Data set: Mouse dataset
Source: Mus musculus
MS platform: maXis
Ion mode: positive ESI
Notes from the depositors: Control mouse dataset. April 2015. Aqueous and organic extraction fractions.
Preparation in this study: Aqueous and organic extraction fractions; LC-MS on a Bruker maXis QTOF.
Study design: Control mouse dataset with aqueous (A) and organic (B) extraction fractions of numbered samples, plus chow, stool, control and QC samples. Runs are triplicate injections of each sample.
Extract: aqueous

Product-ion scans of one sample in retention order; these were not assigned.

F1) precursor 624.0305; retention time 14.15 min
622.0295 [100] 540.0042 [13] 477.9875 [5] 558.0186 [5] 455.9866 [4] 393.9710 [4] 624.0325 [4].

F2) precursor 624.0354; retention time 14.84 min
622.0284 [100] 540.0055 [17] 477.9850 [6] 558.0113 [6] 393.9756 [6] 541.0045 [3].

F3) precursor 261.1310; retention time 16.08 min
261.1319 [100] 124.0839 [18] 259.1407 [14] 210.8777 [12] 231.9054 [12] 243.1181 [11] 174.8539 [11] 115.9674 [10] 150.0559 [9] 220.1594 [9] 231.1816 [9] 171.1085 [9] 200.0863 [9] 192.8713 [8] 215.8822 [8] 241.1547 [7] 228.1114 [7] 230.8700 [7].

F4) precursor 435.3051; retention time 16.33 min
184.0722 [100] 264.2702 [34] 237.9953 [19] 258.0085 [17] 125.0008 [13] 182.0502 [13] 425.3003 [13] 265.2736 [13] 184.0338 [12] 255.0046 [12] 256.0043 [12] 154.9985 [11] 222.9656 [10] 191.0027 [9] 172.0030 [9] 153.0120 [7] 181.0275 [7] 236.9987 [7].

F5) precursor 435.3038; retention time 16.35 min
184.0717 [100] 264.2683 [43] 237.9924 [24] 162.9436 [22] 404.3039 [18] 256.0020 [17] 154.9404 [13] 404.8112 [13] 265.2756 [12] 181.0481 [12] 118.9178 [12] 151.0032 [12] 229.9858 [11] 163.0138 [11] 280.1134 [11] 198.9769 [10] 413.3163 [10] 178.0134 [10].

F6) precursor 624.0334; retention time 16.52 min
622.0286 [100] 540.0062 [13] 477.9880 [5] 475.9952 [4] 558.0192 [4].

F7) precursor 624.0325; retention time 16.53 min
622.0288 [100] 540.0063 [15] 477.9880 [5] 558.0170 [5] 393.9701 [4] 475.9945 [4] 413.9778 [3].

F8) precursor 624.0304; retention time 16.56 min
622.0288 [100] 540.0068 [15] 558.0145 [6] 477.9880 [5] 393.9701 [4] 475.9934 [3].

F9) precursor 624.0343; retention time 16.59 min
622.0288 [100] 540.0046 [14] 477.9877 [5] 558.0159 [5] 393.9719 [4] 475.9940 [3].

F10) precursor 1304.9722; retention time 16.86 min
701.9576 [100] 703.9606 [54] 711.9520 [29] 702.9557 [24] 683.9559 [22] 1304.9817 [22] 685.9401 [13] 283.3125 [12] 622.0106 [11] 704.9513 [10] 684.0135 [9] 1132.0778 [9] 713.9648 [9] 686.0321 [8] 738.5972 [8] 583.0117 [8] 1144.0822 [8] 695.9929 [8].

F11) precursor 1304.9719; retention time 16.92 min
701.9601 [100] 703.9555 [35] 683.9492 [25] 702.9537 [18] 685.9502 [17] 711.9613 [17] 882.2064 [10] 704.9512 [8] 928.9645 [8] 1084.7717 [8] 1094.3958 [8] 927.3275 [7] 658.8465 [7] 622.0436 [7] 832.7631 [7] 1034.1893 [7] 802.8112 [7] 437.1421 [7].

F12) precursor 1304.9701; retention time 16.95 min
701.9618 [100] 703.9561 [78] 683.9535 [42] 711.9603 [37] 702.9562 [31] 622.0201 [26] 713.9508 [24] 1304.9611 [22] 712.9652 [20] 623.0446 [16] 714.9957 [14] 684.9693 [12] 637.9329 [12] 684.9012 [12] 663.9543 [11] 704.9789 [11] 260.7729 [11] 318.1060 [11].

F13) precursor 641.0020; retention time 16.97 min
602.0137 [100] 320.8308 [91] 383.4428 [70] 398.3629 [66] 506.6830 [64] 455.9820 [63] 575.9116 [63] 230.8973 [62] 332.9128 [62] 521.6877 [60] 467.6705 [59] 458.8636 [58] 188.9149 [57] 270.9193 [57] 332.8656 [56] 378.8813 [56] 465.7014 [56] 581.9943 [56].

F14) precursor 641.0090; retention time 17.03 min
602.0274 [100] 603.0392 [77] 558.0399 [52] 230.9288 [48] 451.1673 [45] 538.0062 [45] 432.7467 [44] 417.0151 [43] 544.5665 [43] 554.8834 [42] 365.8284 [41] 580.6841 [41] 585.5380 [41] 471.1980 [40] 178.8992 [38] 602.1726 [38] 341.1587 [38] 484.9001 [38].
